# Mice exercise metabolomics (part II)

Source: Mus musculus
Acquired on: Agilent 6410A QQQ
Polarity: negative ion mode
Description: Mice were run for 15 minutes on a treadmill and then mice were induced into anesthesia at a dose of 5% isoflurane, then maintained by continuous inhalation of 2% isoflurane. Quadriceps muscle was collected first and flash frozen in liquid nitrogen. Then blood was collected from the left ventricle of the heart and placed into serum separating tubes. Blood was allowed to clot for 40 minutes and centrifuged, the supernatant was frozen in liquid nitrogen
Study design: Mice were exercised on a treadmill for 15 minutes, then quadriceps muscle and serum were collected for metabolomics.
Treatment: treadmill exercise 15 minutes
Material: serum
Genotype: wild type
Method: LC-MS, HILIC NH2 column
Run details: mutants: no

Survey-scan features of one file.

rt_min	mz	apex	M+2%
4.07	253.218	7.2e4	-
4.07	310.127	3.2e4	-
4.08	131.075	6.9e3	-
4.12	241.218	1.6e4	-
4.12	366.109	9.0e3	-
4.13	368.111	5.8e3	-
4.13	369.119	4.2e3	-
4.13	297.244	4.1e3	-
4.20	367.106	3.6e4	-
4.30	227.202	3.3e4	2
4.30	239.129	6.1e3	-
4.30	157.037	5.5e3	-
4.43	172.992	7.0e3	8
4.48	166.038	1.1e4	-
4.55	283.114	1.8e4	-
4.68	88.041	1.9e5	1
4.68	261.132	6.0e3	-
4.72	199.171	6.2e3	-
4.72	690.316	6.1e3	-
4.75	130.064	2.2e5	-
4.75	112.052	6.7e3	-
4.82	472.178	1.1e4	-
4.82	299.091	5.6e3	-
4.93	116.072	1.7e4	-
4.98	291.168	8.3e3	-
5.07	895.318	4.9e3	-
5.07	897.316	4.3e3	27
5.12	188.021	7.4e3	-
5.13	293.176	1.8e4	-
5.13	146.082	7.5e3	-
5.17	329.152	4.4e3	34
5.20	196.075	4.7e3	-
5.25	114.057	1.7e4	-
5.27	164.072	3.5e4	-
5.28	179.057	1.1e4	-
5.30	203.083	1.2e4	-
5.33	980.017	5.7e4	-
5.33	379.085	1.2e4	-
5.33	171.139	5.6e3	-
5.38	146.088	6.2e3	-
5.40	472.181	4.1e3	-
5.42	207.075	1.0e4	-
5.43	255.238	6.6e3	-
5.43	292.079	5.6e3	-
5.43	242.086	4.7e3	-
5.48	215.034	6.2e3	-
5.50	148.045	1.2e4	-
5.50	242.081	5.2e3	-
5.53	292.073	5.5e3	-
5.55	378.091	5.8e3	-
5.57	139.008	7.5e3	-
5.58	872.638	5.0e3	-
5.58	315.255	4.1e3	-
5.60	978.978	7.3e3	-
5.63	379.086	1.5e4	-
5.65	377.086	4.1e4	-
5.75	882.528	1.5e4	-
5.77	878.498	4.5e3	-
5.80	157.124	3.7e4	1
5.80	880.514	1.8e4	-
5.80	848.545	7.3e3	30
5.93	212.003	6.8e3	8
5.95	838.555	1.8e4	14
5.97	892.488	5.0e3	-
5.98	834.531	5.1e5	24
6.03	856.511	4.8e3	-
6.07	135.032	1.5e4	-
6.13	810.529	4.3e4	-
6.13	832.514	2.0e4	-
6.13	820.516	9.1e3	29
6.18	812.543	2.6e4	26
6.18	791.514	4.6e3	17
6.20	830.497	7.3e3	-
6.23	130.056	3.0e4	-
6.23	791.530	4.3e3	-
6.27	806.499	1.2e5	24
6.27	599.320	2.3e4	8
6.28	790.546	1.5e4	-
6.33	788.546	1.1e5	-
6.33	143.109	1.1e4	-
6.37	786.530	4.9e4	-
6.40	782.499	4.1e3	-
6.45	848.545	2.1e4	20
6.45	619.290	1.2e4	-
6.47	249.039	6.8e3	-
6.47	261.058	4.7e3	-
6.52	171.105	5.6e3	-
6.52	824.544	4.3e3	22
6.53	760.514	9.5e3	-
6.58	247.042	1.6e4	-
6.58	329.193	9.1e3	8
6.60	173.095	5.4e3	-
6.63	820.513	4.7e3	-
6.65	243.046	4.8e3	-
6.78	129.094	7.6e3	-
6.80	145.088	9.1e3	-
6.82	175.096	6.0e3	-
6.92	207.070	1.2e4	-
6.93	61.990	4.5e3	-
6.95	248.974	5.7e3	-
7.02	175.044	1.6e4	-
7.08	321.096	5.5e3	14
7.10	182.014	1.1e5	5
7.10	149.987	1.2e4	-
7.17	267.074	2.4e4	3
7.18	303.052	4.7e3	-
7.22	173.094	5.6e3	-
7.23	115.077	1.1e4	-
7.25	139.985	6.7e3	-
7.32	483.116	5.4e3	-
7.42	255.233	7.2e3	-
7.43	171.103	7.6e3	-
7.48	242.176	2.5e4	2
7.55	180.066	6.2e4	-
7.57	981.019	1.1e4	-
7.63	980.017	4.8e4	-
7.63	955.972	2.4e4	32
7.63	539.138	1.4e4	40
7.63	996.011	5.7e3	-
7.65	261.057	4.6e3	-
7.67	247.041	1.8e4	-
7.73	181.967	5.2e3	-
7.78	182.049	5.8e3	-
7.78	248.972	5.5e3	-
7.83	271.004	2.8e4	11
7.83	286.978	6.5e3	-
7.87	628.176	1.5e4	-
7.87	537.007	4.3e3	30
7.88	521.032	1.4e4	21
7.92	771.063	1.0e4	-
7.92	896.077	9.5e3	39
7.92	646.048	5.1e3	31
7.97	1021.092	6.5e3	-
7.98	1146.107	5.0e3	52
8.08	117.056	7.5e3	-
8.10	771.478	5.4e3	-
8.17	502.050	6.3e3	-
8.22	125.010	9.6e4	-
8.22	875.097	4.9e4	-
8.23	876.093	6.7e4	-
8.23	500.053	3.1e4	-
8.23	1186.630	2.2e4	70
8.23	1063.615	1.2e4	11
8.23	937.600	6.9e3	-
8.25	126.005	1.4e5	1
8.25	624.066	8.8e4	27
8.25	374.036	2.0e4	-
8.25	79.958	1.9e4	-
8.25	1124.624	1.6e4	-
8.25	1187.131	1.5e4	-
8.25	752.080	1.0e4	-
8.25	1126.620	7.7e3	-
8.27	124.007	3.0e6	-
8.27	249.022	2.6e5	10
8.27	999.111	8.1e4	43
8.27	501.048	4.4e4	-
8.27	1064.115	5.8e3	-
8.27	503.046	4.4e3	-
8.28	499.051	2.2e5	-
8.28	874.096	1.9e5	-
8.28	749.081	1.6e5	31
8.28	1124.125	8.4e4	-
8.28	877.094	1.6e4	-
8.28	936.601	8.2e3	-
8.28	1128.121	8.1e3	-
8.28	937.102	4.4e3	-
8.30	1061.616	2.2e4	-
8.30	747.477	1.6e4	-
8.30	1125.622	1.5e4	-
8.30	875.593	4.2e3	-
8.38	734.470	4.3e3	-
8.40	748.484	1.7e4	-
8.45	749.489	9.2e3	-
8.50	735.477	6.6e3	-
8.53	166.017	2.3e4	-
8.53	118.050	8.0e3	-
8.55	735.979	5.4e3	-
8.60	131.082	1.1e4	-
8.65	174.088	1.1e4	-
8.65	736.987	4.6e3	-
8.67	196.028	3.1e4	7
8.67	152.002	1.4e4	-
8.68	537.007	4.2e3	-
8.70	736.484	6.8e3	-
8.70	178.019	5.5e3	-
8.72	271.004	2.6e4	-
8.72	723.477	1.2e4	-
8.73	286.978	6.8e3	-
8.87	145.062	1.9e5	-
8.90	127.052	1.7e4	-
8.90	724.484	1.4e4	-
8.90	128.038	6.1e3	-
8.93	737.492	5.8e3	-
8.93	292.059	5.0e3	-
9.03	711.477	5.1e3	-
9.05	261.135	1.5e4	-
9.07	725.994	6.9e3	-
9.10	181.967	4.9e3	-
9.12	725.491	9.7e3	-
9.17	248.973	6.0e3	-
9.18	966.001	4.7e3	-
9.22	712.484	4.8e3	-
9.48	247.042	2.3e4	-
9.50	261.057	6.0e3	39
9.52	568.267	5.2e3	17
9.57	249.038	1.0e4	-
9.63	283.085	5.3e3	-
9.65	154.063	5.3e4	1
9.70	247.118	6.6e3	-
9.72	131.047	2.6e4	-
9.72	113.037	4.4e3	-
9.73	202.054	9.0e3	-
9.75	270.977	6.2e3	-
9.75	309.083	4.3e3	-
9.77	114.025	6.7e3	-
9.77	298.990	6.1e3	-
9.77	288.986	5.5e3	-
9.78	187.043	4.8e5	2
9.78	186.046	1.1e5	-
9.78	221.013	3.2e4	-
9.78	115.022	2.1e4	-
9.93	293.034	1.7e4	7
9.95	313.048	4.3e3	-
10.00	89.025	4.9e3	-
10.03	1010.028	2.1e4	5
10.03	201.039	2.1e4	-
10.03	386.112	5.7e3	-
10.05	351.129	1.9e4	-
10.07	195.125	1.7e4	-
10.07	517.193	1.6e4	13
10.07	166.099	1.5e4	-
10.07	1026.431	6.4e3	8
10.08	239.116	1.0e6	1
10.08	479.238	2.1e5	4
10.08	779.297	7.6e3	22
10.10	501.220	1.9e5	4
10.10	763.324	4.8e4	8
10.10	168.078	2.8e4	-
10.13	1025.428	1.3e4	-
10.18	821.283	6.0e3	43
10.20	321.118	7.3e3	-
10.22	297.074	5.2e4	36
10.22	559.177	1.6e4	38
10.22	261.097	7.8e3	-
10.25	232.070	5.1e3	-
10.25	617.136	4.6e3	73
10.33	355.033	9.8e3	-
10.35	357.030	6.2e3	-
10.37	218.104	5.0e4	2
10.37	254.080	4.2e3	34
10.38	255.234	5.4e3	-
10.52	128.036	1.1e4	-
10.77	146.047	6.7e3	-
10.80	247.042	5.8e3	-
10.82	141.017	2.0e4	-
10.83	59.015	5.4e3	-
10.87	173.105	4.4e3	-
10.98	341.017	1.1e4	-
10.98	305.040	8.6e3	-
11.00	487.204	4.1e3	-
11.02	589.105	7.2e3	-
11.03	285.056	1.9e4	-
11.03	591.102	5.4e3	-
11.03	837.193	4.9e3	-
11.03	1027.323	4.8e3	48
11.05	154.063	2.2e4	2
11.05	307.103	1.7e4	-
11.05	207.074	4.7e3	-
11.07	225.100	7.8e5	1
11.07	473.188	1.3e5	4
11.07	451.206	3.5e4	5
11.07	721.276	2.9e4	8
11.07	531.147	2.7e4	37
11.07	181.110	2.1e4	-
11.07	779.234	1.3e4	40
11.07	969.364	9.2e3	14
11.07	489.163	4.6e3	12
11.08	283.058	6.0e4	-
11.08	247.081	2.9e4	-
11.08	495.170	4.6e3	-
11.20	343.014	7.1e3	-
11.23	207.071	5.5e3	-
11.60	135.031	9.2e3	-
11.68	980.017	5.6e4	5
11.68	966.001	8.2e3	8
11.70	226.100	4.9e3	-
11.75	203.104	5.4e3	-
11.85	978.979	1.4e4	-
11.85	805.987	1.0e4	-
11.85	996.011	7.4e3	-
11.85	119.035	4.1e3	-
11.87	980.016	6.1e4	-
11.87	955.972	2.1e4	35
11.87	245.043	5.1e3	-
11.92	697.488	7.4e3	-
11.95	966.001	7.6e3	-
11.95	179.057	5.2e3	-
12.05	683.474	4.4e3	16
12.08	286.061	6.9e3	15
12.15	695.473	6.5e3	-
12.17	175.045	6.8e3	-
12.17	673.481	4.8e3	20
12.17	152.030	4.5e3	-
12.22	151.028	5.3e4	-
12.23	145.099	5.3e3	-
12.25	669.458	2.5e4	19
12.28	141.017	6.2e3	-
12.38	655.443	1.2e4	10
12.38	647.466	4.5e3	-
12.43	290.089	6.9e3	-
12.47	195.052	1.3e4	-
12.53	641.427	5.7e3	16
12.75	249.039	5.5e3	-
12.77	197.809	4.5e3	-
12.82	247.043	1.3e4	-
12.95	357.105	4.9e3	-
13.02	286.913	4.6e3	-
13.05	232.926	6.3e3	-
13.08	208.936	7.5e3	-
13.13	172.961	4.1e3	-
13.20	132.032	6.4e4	1
13.28	167.022	2.0e4	-
13.37	146.047	2.7e5	1
13.37	128.037	2.8e4	-
13.37	331.057	1.1e4	10
13.37	168.028	1.1e4	-
13.37	184.003	9.1e3	-
13.37	315.082	9.1e3	-
13.37	204.005	8.7e3	33
13.37	219.981	4.4e3	-
13.37	353.038	4.2e3	-
13.52	175.045	6.5e3	-
13.55	540.055	3.2e4	6
13.55	662.102	1.3e4	8
13.55	736.035	5.2e3	47
13.55	578.015	5.2e3	8
13.80	249.039	4.3e3	-
14.60	207.071	4.5e3	-
14.68	140.014	4.5e3	-
14.75	236.863	7.8e3	-
14.77	59.016	4.8e3	-
14.85	175.045	8.9e3	-
14.88	154.918	5.9e3	-
15.20	346.032	7.4e3	-
15.22	306.079	2.6e5	6
15.22	344.034	5.6e4	-
15.22	272.091	1.0e4	-
15.22	328.060	7.6e3	-
15.22	689.073	4.5e3	26
15.23	651.118	6.9e3	21
15.23	381.992	6.2e3	23
15.25	417.966	1.2e4	60
15.25	236.864	4.3e3	-
15.27	345.039	7.5e3	-
15.37	154.918	4.2e3	-
15.45	248.976	5.7e3	-
15.47	431.229	1.0e4	8
15.50	417.214	6.5e3	10
15.73	172.960	5.4e3	-
15.85	207.072	4.4e3	-
15.93	174.044	2.3e4	-
16.05	613.146	5.6e3	-
16.12	137.038	4.2e4	-
16.12	71.023	4.5e3	-
16.13	133.025	1.1e5	-
16.13	115.014	2.3e4	-
16.13	119.029	1.2e4	-
16.13	135.039	5.7e3	-
16.13	255.244	4.1e3	-
16.15	586.103	9.1e3	7
16.18	175.054	7.0e3	-
16.23	357.095	7.4e3	9
16.25	606.079	1.1e4	7
16.25	96.975	6.9e3	-
16.27	302.951	6.2e3	37
16.28	229.018	4.2e4	3
16.32	265.048	1.7e4	-
16.32	175.049	6.7e3	-
16.32	207.073	4.4e3	-
16.35	784.150	4.3e3	-
16.38	171.071	1.0e4	-
16.38	247.047	7.5e3	-
16.38	565.051	6.1e3	8
16.38	425.085	4.2e3	15
16.40	172.964	5.8e3	-
16.42	134.920	8.6e3	-
16.47	322.048	2.5e4	-
16.52	247.044	8.7e3	44
16.60	360.988	7.4e3	-
16.60	396.965	5.8e3	-
16.62	323.032	7.3e4	4
16.67	346.058	8.9e4	2
16.67	361.077	3.7e4	-
16.67	384.013	8.8e3	-
16.67	419.990	7.3e3	-
16.67	360.076	4.5e3	-
16.72	172.960	6.0e3	-
16.72	255.237	4.4e3	-
16.73	165.022	7.9e3	-
16.73	121.032	6.6e3	-
